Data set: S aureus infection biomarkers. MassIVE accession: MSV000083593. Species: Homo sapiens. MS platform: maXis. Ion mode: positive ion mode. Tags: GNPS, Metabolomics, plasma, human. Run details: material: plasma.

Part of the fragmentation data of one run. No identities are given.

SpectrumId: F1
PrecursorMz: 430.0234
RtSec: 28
msms:
  196.0325: 100
  372.0659: 58
  221.0027: 31
  197.0315: 11
  373.0718: 10
  210.0502: 5
  191.0342: 5
  221.9989: 5
  195.9917: 4
  135.0017: 4
  118.9667: 4
  195.0781: 3
  149.9875: 3
  372.0151: 3

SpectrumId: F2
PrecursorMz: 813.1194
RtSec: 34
msms:
  644.0116: 100
  192.0992: 22
  645.0275: 20
  275.9893: 8
  643.9396: 7
  210.1125: 4
  203.0521: 3
  646.0100: 2
  193.0896: 2
  210.0520: 2

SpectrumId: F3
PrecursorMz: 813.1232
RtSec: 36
msms:
  644.0121: 100
  192.0994: 22
  645.0239: 14
  275.9922: 5
  193.1000: 4
  643.8525: 4
  402.0796: 4
  191.0457: 4
  643.9265: 4
  203.0535: 3
  646.0090: 3

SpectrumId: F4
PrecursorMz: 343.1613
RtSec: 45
msms:
  192.0986: 100
  194.1353: 74
  176.1252: 24
  174.0514: 20
  170.1169: 13
  193.0986: 9
  171.1207: 6
  193.1314: 5
  210.1069: 5
  172.1224: 4
  262.1023: 4
  175.0576: 4
  290.0827: 3
  153.1096: 3
  176.0803: 3
  226.0345: 2
  227.0333: 2
  290.0500: 2
  175.1252: 2
  194.0819: 2
  233.1114: 2
  195.1374: 2
  316.0991: 2
  244.0857: 2

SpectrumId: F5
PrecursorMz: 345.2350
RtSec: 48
msms:
  194.1345: 100
  176.1244: 38
  192.1005: 18
  195.1394: 14
  262.0955: 6
  193.1341: 5
  217.1460: 5
  244.0829: 4
  177.1246: 4
  193.1070: 3
  290.0875: 3
  192.0720: 3
  170.1159: 3
  95.0850: 2
  210.1001: 2
  176.0946: 2

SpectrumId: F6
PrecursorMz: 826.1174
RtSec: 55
msms:
  622.0270: 100
  188.0699: 37
  623.0296: 15
  205.0931: 8
  644.0098: 7
  473.0234: 6
  410.0480: 5
  203.0508: 5
  189.0721: 5
  540.0054: 4
  192.1005: 4
  211.0531: 3
  621.9443: 3

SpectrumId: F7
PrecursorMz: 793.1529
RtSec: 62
msms:
  172.1328: 100
  154.1214: 30
  173.1362: 13
  137.0947: 7
  155.1245: 3
  155.1067: 3
  622.0338: 1
  174.1365: 1

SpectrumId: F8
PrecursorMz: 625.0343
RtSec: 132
msms:
  622.0289: 100
  623.0328: 32
  540.0062: 17
  477.9913: 6
  558.0156: 5
  475.9943: 4
  541.0062: 4
  393.9688: 4
  413.9755: 3
  455.9857: 3
  331.9528: 2
  415.9705: 2
  351.9550: 2
  559.0206: 2
  289.9437: 1
  478.9913: 1
  373.9658: 1
  291.9368: 1

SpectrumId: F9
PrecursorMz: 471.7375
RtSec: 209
msms:
  296.1494: 100
  110.0688: 85
  324.1448: 80
  159.0912: 38
  306.1185: 36
  435.1742: 28
  132.1005: 22
  165.0771: 18
  195.0885: 16
  216.1011: 14
  169.0755: 14
  316.1327: 14
  297.1560: 13
  325.1435: 13
  178.1362: 12
  86.0953: 12
  307.1122: 12
  453.1884: 12
  224.1227: 10
  171.0771: 9
  253.1025: 9
  279.1208: 9
  288.1155: 9
  170.0762: 9
  173.1291: 9
  225.0987: 8
  160.0990: 8
  130.0683: 8
  197.1019: 8
  350.1604: 7
  207.0826: 7
  403.1579: 7
  170.0583: 7
  326.1509: 6
  299.1126: 6
  245.1813: 6

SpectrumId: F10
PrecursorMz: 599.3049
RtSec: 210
msms:
  599.3035: 100
  581.2867: 4
  299.0653: 3
  421.9971: 3
  84.0773: 3
  337.2076: 3
  110.0686: 3
  504.2164: 3

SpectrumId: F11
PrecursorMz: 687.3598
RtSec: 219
msms:
  687.3617: 100
  622.0143: 4

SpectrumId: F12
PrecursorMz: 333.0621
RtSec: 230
msms:
  241.0962: 100
  255.1123: 34
  226.0721: 34
  213.1019: 30
  283.1052: 20
  240.0858: 17
  227.1185: 17
  229.0959: 13
  242.0979: 11
  227.0761: 11
  212.0932: 11
  333.0598: 8
  284.1095: 5
  225.0600: 5
  199.1234: 5
  225.1040: 5
  257.1340: 5
  256.1201: 4
  210.0884: 4
  228.0946: 4
  199.0867: 4
  198.0806: 4
  211.0948: 4
  209.1084: 3
  230.0990: 3
  197.0715: 3
  214.1038: 3
  229.1341: 3
  237.1080: 3
  182.0968: 3
  222.0814: 3
  228.1290: 3
  253.1938: 3
  171.1053: 2
  120.0817: 2
  187.0842: 2

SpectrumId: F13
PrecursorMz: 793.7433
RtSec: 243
msms:
  213.0855: 100
  284.1223: 42
  339.2046: 42
  763.9224: 31
  514.1722: 30
  211.1436: 26
  185.0947: 21
  183.1511: 21
  231.0651: 17
  169.1282: 16
  185.0512: 15
  764.4269: 14
  101.0749: 14
  622.3192: 13
  203.0643: 11
  197.1320: 11
  328.1114: 11
  230.1111: 10
  486.1895: 10
  285.1258: 10
  184.1529: 10
  298.1882: 9
  716.7417: 8
  515.1992: 8
  443.1363: 8
  310.1010: 8
  496.1687: 7
  214.0882: 7
  302.1350: 7
  399.1582: 6
  717.7079: 6
  311.2171: 6
  212.1503: 6
  466.2507: 6
  426.1314: 6
  425.1260: 6

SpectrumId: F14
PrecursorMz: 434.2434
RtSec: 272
msms:
  309.1590: 100
  310.1598: 14
  277.1374: 10
  236.1349: 7
  235.1266: 7
  180.0834: 6
  154.0589: 5
  143.0008: 5

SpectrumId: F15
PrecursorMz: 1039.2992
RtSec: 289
msms:
  343.2079: 100
  344.2111: 33
  215.1361: 21
  328.2260: 19
  187.1440: 13
  277.1164: 12
  574.3739: 10
  213.1640: 9
  376.1940: 9
  283.1979: 9
  217.1343: 7
  272.1767: 7
  254.1595: 7
  228.1348: 7
  229.1232: 7
  110.0707: 6
  329.2299: 6
  597.3297: 6
  345.2147: 6
  427.2820: 6
  229.0855: 6
  120.0801: 6

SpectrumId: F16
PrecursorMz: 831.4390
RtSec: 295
msms:
  343.2094: 100
  187.1440: 32
  215.1374: 31
  120.0802: 16
  344.2128: 15
  254.1572: 14
  245.1292: 13
  376.1889: 13
  329.2255: 12
  328.2210: 12
  247.1502: 11
  272.1695: 11
  249.1288: 11
  129.1007: 11
  219.1516: 11
  217.1342: 9
  358.2163: 9
  207.1096: 8
  188.1513: 8
  216.1469: 8
  136.0767: 7
  326.1898: 7
  115.0857: 7
  213.1587: 7
  185.1621: 7
  277.1176: 7
  101.0649: 6
  201.1198: 6
  266.1545: 6
  356.1780: 5
  121.0800: 5
  255.1487: 5
  325.1994: 5
  244.0941: 5
  343.1479: 5
  159.0973: 5

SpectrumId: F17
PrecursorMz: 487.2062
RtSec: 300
msms:
  141.0179: 100
  159.0273: 26
  196.1111: 23
  116.0700: 17
  150.0923: 15
  117.0690: 11
  113.0215: 10
  151.0928: 6
  183.0467: 6
  357.2331: 6
  169.0499: 5
  204.0572: 5
  259.0806: 5
  215.1830: 4
  285.0232: 4
  205.0501: 4

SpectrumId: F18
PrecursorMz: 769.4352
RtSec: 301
msms:
  207.1133: 100
  120.0798: 43
  235.1070: 37
  159.0915: 32
  129.1004: 22
  136.0739: 16
  110.0669: 14
  208.1159: 13
  155.0819: 11
  162.0927: 11
  130.0630: 11
  201.0869: 9
  187.0758: 9
  115.0893: 9
  240.1340: 9
  355.1945: 9
  184.0711: 8
  382.1799: 8
  173.0924: 8
  244.0955: 7
  84.0458: 7
  233.1720: 7
  364.1627: 6
  103.0539: 6
  101.0687: 6
  199.1088: 6
  104.0588: 6
  226.1177: 5
  133.0626: 5
  195.0843: 5
  293.1472: 5
  498.2104: 5
  286.1092: 5
  501.2459: 5
  216.0982: 5
  310.1770: 5

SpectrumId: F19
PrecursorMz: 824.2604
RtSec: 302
msms:
  207.1133: 100
  120.0793: 52
  235.1079: 34
  129.1013: 24
  162.0887: 20
  159.0909: 14
  110.0717: 13
  244.0942: 11
  355.1980: 11
  208.1122: 11
  227.0989: 11
  136.0768: 10
  130.0639: 9
  382.1706: 9
  201.0886: 8
  310.1774: 8
  233.1649: 8
  315.1298: 8
  121.0837: 7
  187.0708: 7
  217.0954: 7
  102.0568: 6
  209.0562: 6
  141.0653: 6
  133.0592: 6
  216.0986: 6
  236.1092: 6
  451.2011: 5
  185.0605: 5
  240.1254: 5
  137.0754: 5
  267.1539: 5
  103.0545: 4
  163.0909: 4
  186.1238: 4
  203.0651: 4

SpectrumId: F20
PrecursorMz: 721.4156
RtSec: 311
msms:
  207.1112: 100
  120.0820: 46
  159.0894: 39
  129.1016: 24
  235.1070: 24
  173.0934: 16
  136.0753: 14
  130.0626: 14
  208.1178: 12
  227.1025: 11
  121.0827: 10
  201.0846: 9
  132.0809: 9
  536.2682: 9
  252.1081: 9
  110.0624: 9
  129.0665: 8
  199.1074: 8
  165.0547: 8
  187.0710: 8
  382.1850: 8
  310.1772: 8
  226.1226: 8
  364.1595: 7
  306.1574: 7
  201.1208: 7
  240.0997: 7
  233.1621: 7
  144.0785: 6
  184.0766: 6
  300.1528: 6
  488.2263: 6
  103.0547: 6
  311.1776: 6
  366.1610: 6
  119.0491: 6

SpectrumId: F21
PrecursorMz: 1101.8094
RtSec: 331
msms:
  416.2140: 100
  248.1199: 53
  136.0748: 41
  440.2099: 37
  120.0788: 35
  398.2018: 32
  417.2162: 27
  147.0766: 24
  169.0965: 21
  270.1468: 21
  216.0989: 20
  702.3392: 16
  283.1431: 15
  201.1233: 15
  129.0997: 13
  422.2009: 11
  594.2620: 10
  130.0497: 10
  815.4202: 9
  526.2608: 9
  230.1124: 9
  121.0842: 8
  276.1321: 8
  234.1176: 8
  219.1504: 8
  581.2652: 7
  556.2663: 7
  101.0735: 7
  399.1987: 7
  209.0897: 7
  247.1395: 7
  544.2753: 7
  626.3013: 7
  249.1276: 7
  382.2082: 6
  444.2182: 6

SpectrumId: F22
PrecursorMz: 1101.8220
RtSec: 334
msms:
  416.2125: 100
  248.1229: 46
  120.0791: 36
  136.0762: 36
  147.0760: 30
  440.2185: 29
  417.2127: 28
  270.1417: 18
  169.0968: 16
  129.1010: 15
  398.2003: 15
  702.3362: 14
  230.1139: 13
  216.0954: 13
  201.1222: 12
  556.2573: 11
  130.0487: 10
  399.2000: 9
  288.1531: 9
  441.2133: 9
  141.1022: 9
  301.1484: 9
  544.2689: 8
  311.1674: 8
  283.1467: 8
  703.3351: 8
  645.3228: 8
  815.4377: 8
  422.1887: 8
  249.1270: 8
  219.1466: 7
  231.1104: 7
  199.1099: 7
  229.1162: 7
  173.1294: 7
  215.1355: 6

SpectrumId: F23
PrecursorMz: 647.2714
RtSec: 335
msms:
  299.1380: 100
  300.1389: 20
  647.2686: 18
  255.1118: 12
  299.0988: 10
  205.0987: 9
  190.0864: 9
  441.1660: 9
  443.1801: 9
  301.1201: 9
  329.1470: 8
  327.1327: 8
  227.1179: 6
  444.1828: 5
  115.0374: 5
  271.1051: 5
  207.1142: 5
  286.1321: 4
  331.1281: 4
  189.1027: 4
  413.1775: 4
  285.1289: 4
  188.0680: 4
  239.1176: 3
  317.1179: 3
  515.2261: 3
  159.0896: 3
  326.1259: 3
  162.0903: 3
  225.0981: 3
  442.1665: 3
  226.1196: 3
  397.1652: 3
  172.0684: 3
  414.1764: 3
  351.1353: 3

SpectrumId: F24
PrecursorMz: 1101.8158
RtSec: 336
msms:
  416.2128: 100
  248.1218: 55
  136.0759: 48
  120.0797: 31
  270.1476: 28
  702.3433: 28
  417.2135: 26
  440.2102: 23
  398.2065: 22
  147.0766: 20
  230.1115: 19
  216.0940: 18
  169.0973: 18
  311.1386: 14
  101.0705: 14
  703.3307: 13
  201.1225: 12
  815.4399: 11
  376.1932: 10
  129.0968: 10
  311.1656: 10
  441.2143: 9
  556.2788: 9
  229.1201: 9
  511.2494: 9
  170.0495: 8
  381.1726: 8
  319.1591: 8
  276.1351: 8
  379.1519: 7
  247.1404: 7
  416.1556: 7
  944.4752: 7
  483.2620: 7
  269.1243: 7
  288.1524: 7

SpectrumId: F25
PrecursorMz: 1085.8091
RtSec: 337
msms:
  288.1544: 100
  136.0740: 57
  120.0800: 45
  416.2157: 41
  169.0963: 32
  440.2150: 25
  270.1415: 21
  216.1006: 20
  248.1248: 18
  129.1022: 12
  400.2167: 12
  398.1978: 11
  229.1142: 11
  191.1028: 11
  289.1617: 10
  574.2843: 10
  311.1699: 10
  297.1544: 10
  121.0833: 10
  409.1843: 9
  798.3997: 9
  283.1437: 8
  230.1138: 8
  379.1650: 8
  201.1232: 8
  280.1228: 8
  315.1620: 8
  287.1388: 7
  702.3647: 7
  219.1500: 7
  705.3728: 7
  285.1525: 7
  462.2413: 7
  137.0818: 7
  441.2121: 7
  688.3702: 7

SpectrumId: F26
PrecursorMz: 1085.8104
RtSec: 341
msms:
  288.1553: 100
  136.0748: 74
  120.0785: 46
  416.2108: 44
  440.2153: 31
  248.1245: 29
  270.1428: 27
  169.0970: 25
  398.2042: 21
  556.2779: 20
  129.1030: 19
  216.0993: 18
  311.1720: 17
  230.1079: 16
  121.0859: 15
  251.1054: 15
  511.2486: 14
  191.0980: 14
  441.2185: 13
  289.1561: 13
  137.0758: 13
  398.1709: 13
  775.4038: 12
  365.1758: 12
  201.1244: 12
  223.1084: 12
  376.1859: 12
  688.3730: 11
  254.1473: 11
  276.1387: 10
  141.1001: 10
  311.1356: 10
  204.0850: 10
  229.1144: 10
  594.7560: 10
  249.1258: 10

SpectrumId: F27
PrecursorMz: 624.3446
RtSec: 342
msms:
  622.0297: 100
  540.0052: 15
  477.9898: 7
  558.0168: 5
  475.9931: 4
  393.9715: 4
  541.0128: 3
  455.9901: 3
  415.9722: 2
  413.9790: 2
  331.9515: 2
  255.2098: 2
  289.9422: 2
  559.0219: 1
  329.9599: 1
  351.9599: 1

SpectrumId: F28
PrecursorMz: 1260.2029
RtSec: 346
msms:
  416.2126: 100
  248.1219: 36
  417.2119: 28
  270.1443: 26
  120.0810: 21
  440.2117: 18
  288.1557: 14
  169.0971: 13
  147.0762: 13
  398.2048: 11
  399.1887: 10
  230.1108: 10
  216.0982: 9
  544.2668: 9
  702.3347: 9
  418.2213: 9
  129.1070: 8
  441.2195: 8
  136.0761: 8
  526.2686: 7
  269.1223: 7
  311.1573: 7
  184.0742: 6
  379.1686: 6
  243.1312: 6
  511.2486: 6
  358.1691: 6
  413.2223: 6
  815.4235: 6
  422.2086: 6
  301.1581: 6
  262.1158: 5
  287.1337: 5
  283.1395: 5
  645.3251: 5
  104.1076: 5

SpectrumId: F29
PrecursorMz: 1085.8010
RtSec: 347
msms:
  288.1560: 100
  120.0826: 81
  416.2116: 55
  136.0762: 44
  440.2097: 38
  129.1023: 29
  270.1438: 27
  289.1589: 23
  219.1513: 20
  422.1997: 17
  191.1067: 16
  311.1364: 15
  230.1143: 15
  229.1176: 14
  400.2216: 14
  234.1230: 14
  248.1184: 14
  147.0758: 14
  201.1283: 14
  169.0952: 14
  417.2193: 13
  199.0763: 13
  283.1414: 12
  377.1848: 12
  103.0552: 11
  231.0994: 11
  398.1981: 11
  529.2602: 11
  216.0927: 11
  130.0509: 11
  410.2111: 11
  195.0781: 10
  494.2386: 10
  376.1842: 10
  702.3164: 10
  383.1927: 9

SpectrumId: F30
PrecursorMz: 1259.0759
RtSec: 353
msms:
  416.2120: 100
  248.1232: 62
  417.2165: 33
  136.0742: 31
  440.2089: 25
  270.1473: 22
  398.2025: 21
  120.0788: 20
  288.1527: 18
  129.1013: 16
  230.1144: 14
  169.0983: 13
  216.0943: 10
  147.0734: 10
  130.0528: 9
  399.2050: 9
  702.3405: 8
  311.1639: 7
  319.1635: 7
  400.2161: 7
  101.0719: 6
  141.1002: 6
  539.2734: 6
  526.2714: 6
  703.3409: 6
  229.1177: 6
  381.1748: 6
  380.1537: 6
  249.1208: 6
  376.1950: 6
  184.0722: 5
  187.1080: 5
  944.4879: 5
  297.1509: 5
  330.1824: 5
  422.2087: 5

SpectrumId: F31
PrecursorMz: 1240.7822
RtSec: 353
msms:
  288.1571: 100
  416.2107: 54
  169.0957: 37
  136.0749: 32
  440.2160: 30
  120.0806: 24
  270.1465: 23
  248.1251: 19
  398.1875: 16
  247.1438: 14
  141.1006: 14
  147.0776: 12
  229.1142: 12
  441.2136: 12
  130.0498: 11
  289.1599: 11
  287.1367: 11
  184.0762: 11
  628.3243: 11
  254.1510: 11
  687.3677: 11
  234.1254: 10
  297.1445: 10
  399.1996: 9
  775.4059: 9
  365.1831: 9
  129.0984: 8
  201.1279: 8
  380.1924: 8
  511.2442: 8
  529.2549: 8
  556.2734: 8
  376.2035: 8
  400.2281: 8
  574.2867: 8
  702.3441: 7

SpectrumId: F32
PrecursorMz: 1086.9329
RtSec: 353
msms:
  288.1562: 100
  136.0753: 67
  120.0819: 49
  416.2126: 40
  440.2058: 40
  169.0962: 35
  270.1392: 26
  129.1011: 23
  223.1112: 21
  230.1108: 20
  398.2036: 19
  216.0967: 19
  289.1587: 19
  141.1006: 19
  184.0706: 18
  574.2783: 18
  187.1086: 15
  529.2620: 13
  417.2135: 13
  455.2194: 12
  229.1187: 12
  287.1378: 11
  594.2490: 11
  556.2554: 11
  171.1078: 10
  382.2046: 10
  219.1483: 10
  234.1207: 10
  635.2123: 10
  401.2106: 9
  269.1255: 9
  537.2614: 9
  610.3229: 9
  173.0866: 9
  247.1434: 9
  297.1572: 9

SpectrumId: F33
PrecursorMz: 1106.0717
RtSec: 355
msms:
  416.2130: 100
  248.1221: 62
  136.0748: 61
  288.1528: 58
  120.0800: 40
  440.2157: 35
  270.1456: 32
  129.0985: 27
  398.1969: 26
  147.0759: 26
  417.2125: 23
  169.0963: 22
  216.0979: 18
  230.1110: 16
  359.1620: 16
  311.1698: 14
  399.2030: 14
  229.1200: 13
  283.1434: 13
  311.1303: 13
  121.0853: 13
  247.1403: 13
  199.0712: 13
  815.4070: 12
  231.0976: 11
  400.1848: 11
  213.0820: 11
  212.1028: 10
  252.1354: 10
  298.1363: 10
  233.1640: 10
  400.2172: 10
  383.1924: 10
  262.1161: 10
  635.2116: 10
  276.1318: 10

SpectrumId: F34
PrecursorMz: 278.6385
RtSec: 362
msms:
  184.0723: 100
  216.9765: 44
  190.9627: 41
  104.1071: 24
  124.9983: 22
  228.9768: 14
  162.9470: 13
  198.9679: 12
  105.0679: 10
  131.0033: 10
  192.9527: 9
  172.9506: 9
  205.9489: 9
  112.9894: 8
  98.9815: 8
  163.0116: 8
  154.9438: 8
  116.9952: 8
  118.9167: 8
  185.0784: 7
  219.0569: 6
  210.9619: 6
  180.9560: 6
  130.0275: 6
  213.9824: 6
  167.0237: 5
  158.9404: 5
  166.0664: 5

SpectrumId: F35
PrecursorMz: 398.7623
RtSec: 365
msms:
  337.2054: 100
  184.0756: 25
  163.0147: 23
  338.2013: 17
  319.1960: 16
  355.2108: 14
  86.0975: 10
  331.2089: 9
  320.2018: 9
  133.9735: 8
  247.9336: 8
  124.9980: 8
  335.2000: 7
  358.2050: 7
  165.0019: 7
  360.2151: 7
  332.2096: 6
  356.2281: 6
  337.1409: 6
  283.2361: 6
  103.9958: 6
  169.0336: 6
  313.2140: 5

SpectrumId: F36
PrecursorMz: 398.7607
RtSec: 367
msms:
  337.2021: 100
  319.1923: 33
  184.0740: 22
  124.9985: 17
  163.0215: 13
  331.2157: 13
  338.2211: 12
  338.1919: 10
  228.9497: 10
  133.9706: 8
  180.9556: 7
  181.0204: 7
  337.1521: 7
  199.0625: 6
  246.9145: 6
  313.2097: 6
  339.2059: 6
  239.2368: 6
  151.9815: 6
  355.2114: 6
  187.0601: 5
  143.0875: 5

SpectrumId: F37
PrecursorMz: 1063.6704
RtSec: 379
msms:
  520.3396: 100
  544.3395: 95
  184.0727: 38
  1063.6721: 29
  545.3430: 27
  521.3428: 26
  104.1064: 17
  546.3463: 5
  502.3294: 5
  542.3221: 5
  522.3453: 4
  526.3287: 4
  483.2469: 2
  185.0761: 2
  543.3257: 2
  534.3552: 1
  558.3550: 1
  527.3331: 1
  258.1095: 1
  623.4385: 1
  503.3343: 1
  647.4386: 1

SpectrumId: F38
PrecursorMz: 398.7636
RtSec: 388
msms:
  337.2063: 100
  319.1945: 20
  338.2108: 14
  163.0163: 13
  184.0729: 13
  331.2129: 13
  339.2161: 12
  355.2155: 10
  320.2046: 6
  320.1732: 6
  217.0726: 5
  258.1171: 5
  216.9804: 5
  133.1024: 4
  172.9468: 4
  198.9699: 4
  165.0029: 4
  169.0571: 4
  341.1931: 4
  314.2028: 4
  257.1117: 4
  317.1860: 3
  357.2163: 3
  234.9886: 3
  295.1901: 3
  180.9586: 3
  125.0015: 3

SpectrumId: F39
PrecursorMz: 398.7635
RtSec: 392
msms:
  337.2052: 100
  319.1995: 27
  331.2189: 17
  184.0725: 17
  163.0176: 16
  124.9989: 14
  355.2165: 13
  338.2085: 11
  339.2189: 8
  216.9834: 8
  320.1992: 7
  313.2090: 7
  181.0199: 6
  198.9718: 5
  137.0013: 5
  86.0916: 4
  332.2216: 4
  282.0110: 4
  258.0399: 3
  296.2903: 3
  341.1967: 3
  109.0998: 3
  295.2029: 3
  162.9471: 3

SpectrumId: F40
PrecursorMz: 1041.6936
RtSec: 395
msms:
  496.3407: 100
  546.3580: 82
  184.0719: 62
  104.1055: 31
  497.3418: 26
  547.3635: 20
  518.3260: 16
  1041.6924: 10
  544.3400: 8
  478.3316: 6
  459.2546: 6
  528.3456: 5
  519.3209: 5
  548.3667: 5
  498.3362: 4
  185.0733: 3
  545.3449: 3
  568.3347: 3
  105.1107: 3
  258.1046: 2
  520.3394: 2
  86.0976: 2
  146.9768: 2
  510.3588: 2
  509.2750: 1
  599.4479: 1
  522.3665: 1
  560.3606: 1
  198.0925: 1
  547.2753: 1
  1014.6850: 1
